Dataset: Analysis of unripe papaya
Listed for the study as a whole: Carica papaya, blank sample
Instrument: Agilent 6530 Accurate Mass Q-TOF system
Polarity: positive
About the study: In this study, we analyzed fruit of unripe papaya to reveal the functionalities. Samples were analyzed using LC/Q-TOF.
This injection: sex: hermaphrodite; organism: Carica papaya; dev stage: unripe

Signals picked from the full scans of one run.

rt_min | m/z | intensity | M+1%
15.81 | 272.185 | 4.2e3 | -
15.83 | 666.296 | 4.0e4 | 32
15.86 | 924.014 | 3.8e3 | 18
15.89 | 922.010 | 1.1e5 | 20
15.89 | 121.051 | 3.3e4 | -
15.92 | 922.010 | 1.0e5 | 20
15.95 | 114.091 | 3.5e3 | -
15.95 | 505.246 | 6.1e3 | 31
15.96 | 504.243 | 2.3e4 | -
15.99 | 223.153 | 6.0e3 | 13
16.00 | 420.260 | 3.2e3 | 30
16.18 | 504.244 | 2.2e5 | 24
16.25 | 256.191 | 4.6e5 | 15
16.25 | 121.051 | 3.2e4 | -
16.25 | 238.180 | 8.8e3 | 20
16.27 | 258.196 | 8.4e3 | -
16.30 | 246.178 | 6.3e3 | 38
16.49 | 140.953 | 3.3e3 | -
16.56 | 372.201 | 5.6e3 | 24
16.57 | 418.134 | 3.9e3 | 31
16.62 | 922.010 | 9.8e4 | 19
16.62 | 121.051 | 3.4e4 | -
16.75 | 328.212 | 2.6e4 | 35
16.81 | 238.070 | 3.7e3 | -
16.82 | 238.069 | 3.4e3 | -
16.82 | 460.253 | 6.9e3 | 27
16.96 | 923.013 | 1.9e4 | 19
16.99 | 922.010 | 9.6e4 | -
16.99 | 121.051 | 3.3e4 | -
17.00 | 445.182 | 6.9e3 | -
17.20 | 303.050 | 1.5e4 | 18
17.21 | 757.218 | 6.7e4 | 36
17.21 | 611.160 | 1.8e4 | 30
17.21 | 465.102 | 4.6e3 | 26
17.28 | 531.342 | 8.5e3 | 39
17.29 | 266.175 | 1.7e4 | 40
17.32 | 371.213 | 7.2e3 | 38
17.33 | 246.178 | 9.3e3 | -
17.35 | 246.679 | 3.4e3 | -
17.36 | 922.010 | 9.5e4 | 20
17.36 | 121.051 | 3.9e4 | -
17.36 | 491.347 | 4.6e3 | 36
17.40 | 922.010 | 8.8e4 | -
17.42 | 258.205 | 4.0e3 | -
17.43 | 923.012 | 1.8e4 | -
17.47 | 313.139 | 8.0e3 | -
17.51 | 491.347 | 4.8e3 | 34
17.52 | 252.086 | 6.5e3 | -
17.59 | 163.039 | 6.9e3 | 12
17.59 | 237.171 | 6.2e3 | 23
17.64 | 355.258 | 4.3e3 | 22
17.64 | 247.185 | 2.7e4 | 33
17.72 | 121.051 | 3.2e4 | -
17.72 | 924.014 | 3.3e3 | -
17.74 | 407.290 | 4.8e3 | -
17.74 | 475.353 | 3.3e5 | 31
17.74 | 220.169 | 1.1e4 | 19
17.74 | 238.180 | 1.2e6 | 31
17.75 | 256.191 | 3.5e3 | -
17.75 | 239.685 | 8.9e3 | 24
17.76 | 229.175 | 3.4e3 | 45
17.98 | 244.181 | 3.9e3 | -
17.99 | 252.159 | 1.1e4 | 22
18.07 | 611.159 | 3.6e3 | -
18.09 | 922.010 | 9.1e4 | 19
18.09 | 121.051 | 3.5e4 | -
18.32 | 374.144 | 6.0e4 | 19
18.32 | 379.099 | 7.0e3 | -
18.32 | 395.073 | 5.6e3 | -
18.43 | 922.010 | 8.8e4 | 20
18.43 | 121.051 | 3.6e4 | -
18.45 | 245.170 | 2.8e4 | -
18.46 | 245.671 | 9.8e3 | -
18.54 | 270.206 | 7.3e4 | -
18.56 | 271.209 | 1.2e4 | -
18.61 | 183.185 | 3.3e3 | -
18.63 | 477.368 | 2.3e4 | 33
18.64 | 239.188 | 4.5e4 | 32
18.67 | 924.014 | 3.1e3 | -
18.74 | 369.274 | 4.9e3 | -
18.74 | 251.185 | 5.7e3 | 18
18.79 | 354.175 | 5.8e3 | 23
18.80 | 121.051 | 3.5e4 | -
18.80 | 923.012 | 1.7e4 | -
18.82 | 922.010 | 8.5e4 | -
18.85 | 149.044 | 1.5e4 | 15
18.85 | 147.043 | 1.1e4 | 11
18.86 | 165.054 | 5.3e3 | -
18.89 | 254.193 | 5.5e3 | -
18.89 | 427.170 | 5.1e3 | 30
18.90 | 404.094 | 2.8e4 | 19
18.90 | 457.120 | 7.7e3 | 24
18.91 | 399.139 | 1.4e5 | 19
18.91 | 382.112 | 7.5e3 | 19
18.91 | 127.039 | 4.1e3 | -
18.92 | 420.068 | 1.1e4 | -
18.92 | 231.049 | 5.0e3 | -
19.03 | 165.054 | 3.8e3 | -
19.04 | 147.043 | 8.9e3 | 10
19.17 | 923.012 | 1.7e4 | -
